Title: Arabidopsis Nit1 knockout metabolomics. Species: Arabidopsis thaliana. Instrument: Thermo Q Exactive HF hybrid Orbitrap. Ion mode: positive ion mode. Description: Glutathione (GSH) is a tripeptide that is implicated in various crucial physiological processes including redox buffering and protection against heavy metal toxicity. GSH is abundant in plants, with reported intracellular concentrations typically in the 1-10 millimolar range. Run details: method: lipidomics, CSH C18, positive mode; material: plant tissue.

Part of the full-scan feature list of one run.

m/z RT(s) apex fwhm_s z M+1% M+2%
907.1552 476 2.0e6 4 1 92 52
227.3105 476 1.9e6 3 2 14 -
892.2397 476 1.4e6 4 1 64 30
789.6173 476 1.4e6 3 1 48 -
891.2398 476 1.4e6 3 - - -
227.3177 476 1.3e6 3 - - -
479.3931 476 6.7e5 3 - - -
908.1233 476 6.4e5 3 - - -
492.4052 476 5.4e5 2 - - -
225.0432 476 5.2e5 2 - - -
977.3396 476 1.1e6 3 1 61 47
962.3244 476 5.2e5 3 1 97 -
226.9517 477 5.5e5 7 - - -
325.2209 478 6.8e5 8 - - -
214.1056 478 5.4e5 5 - - -
414.2703 478 5.2e5 7 - - -
214.1016 478 1.3e6 8 - - -
650.6247 478 5.7e5 3 1 50 -
842.6651 480 9.4e5 3 1 54 -
413.2667 480 1.8e6 7 - - -
636.5726 480 9.0e5 4 1 53 -
878.5213 480 5.2e5 4 2 151 -
922.7335 481 2.8e6 3 1 59 22
901.7550 481 1.4e6 5 1 36 -
558.5596 481 5.5e5 3 - - -
900.7516 482 2.6e6 5 - - -
623.6826 482 8.2e5 4 1 52 -
784.6617 482 2.4e6 3 1 60 18
862.6943 482 1.0e6 4 1 55 23
705.5187 482 5.6e5 7 1 53 42
669.6157 484 1.1e6 3 - - -
1022.7883 484 9.6e5 4 1 58 -
664.5368 484 7.8e5 5 1 30 -
1048.8039 484 5.7e5 4 1 56 -
702.6406 484 5.4e5 3 1 67 -
160.6523 484 8.4e5 3 - - -
197.0811 484 6.1e5 3 - - -
160.8988 484 5.9e5 3 - - -
712.6820 484 5.3e5 4 1 43 -
151.8927 484 5.2e5 3 - - -
670.6363 485 4.7e6 5 1 51 13
383.3678 485 3.5e6 4 1 30 -
823.6433 485 1.3e6 8 1 67 -
160.6479 485 1.3e6 3 - - -
151.8888 485 8.3e5 3 - - -
883.0373 485 7.8e5 4 2 118 -
819.6272 485 2.1e6 5 1 57 16
663.5336 485 1.8e6 6 - - -
715.5470 485 8.2e5 6 - - -
423.3992 485 6.7e5 6 - - -
401.2904 485 6.1e5 3 - - -
830.6893 485 2.8e6 4 1 75 20
844.7039 485 1.1e6 5 1 57 -
395.3676 485 8.9e5 5 1 33 -
760.6610 486 6.4e5 6 1 53 -
849.6597 487 7.1e5 4 1 51 -
749.6244 488 1.4e6 4 1 64 17
835.6435 488 1.4e6 4 1 60 -
209.0811 488 1.2e6 4 1 7 -
708.6303 489 1.0e6 3 1 55 -
730.6502 489 6.9e5 10 1 52 11
765.6182 489 6.6e5 5 1 49 16
720.6876 489 5.1e5 3 1 47 -
413.2668 489 1.7e6 6 1 29 -
325.2210 490 6.8e5 11 - - -
951.7269 490 6.5e5 5 - - -
226.9516 490 5.9e5 7 - - -
236.0740 490 1.2e6 64 1 12 -
214.0742 490 6.4e5 19 - - -
722.6302 492 5.5e5 3 - - -
966.2645 493 1.5e6 3 1 83 88
156.1134 493 1.2e6 180 1 12 -
191.0706 493 8.1e5 3 - - -
710.6462 493 7.9e5 4 1 50 -
676.6040 493 6.0e5 4 1 67 -
846.2944 493 1.6e6 4 - - -
847.2950 493 1.5e6 3 1 76 35
784.5499 493 8.4e5 5 1 43 -
410.3869 493 7.8e5 4 - - -
141.0006 494 4.1e6 22 1 7 -
214.1022 494 1.3e6 17 - - -
217.0889 494 1.2e6 64 - - -
214.1060 494 6.0e5 8 - - -
597.4888 495 3.0e6 4 1 46 -
214.0804 495 1.7e6 5 - - -
646.6143 496 1.7e6 4 1 46 8
599.5038 496 7.9e5 4 1 42 -
595.4715 496 7.3e5 4 - - -
694.6366 496 6.1e5 3 - - -
279.1527 497 7.9e5 5 - - -
878.6625 497 5.7e5 3 1 62 -
401.2903 497 3.1e6 4 1 25 -
208.1722 497 5.9e5 3 - - -
883.5385 497 5.2e5 3 2 77 -
812.5813 497 1.3e6 5 1 56 -
380.2800 497 6.7e5 9 - - -
695.6139 498 4.9e6 5 1 52 21
268.2189 498 1.3e6 3 - - -
268.7207 498 7.6e5 2 - - -
663.6087 498 2.0e6 3 1 65 -
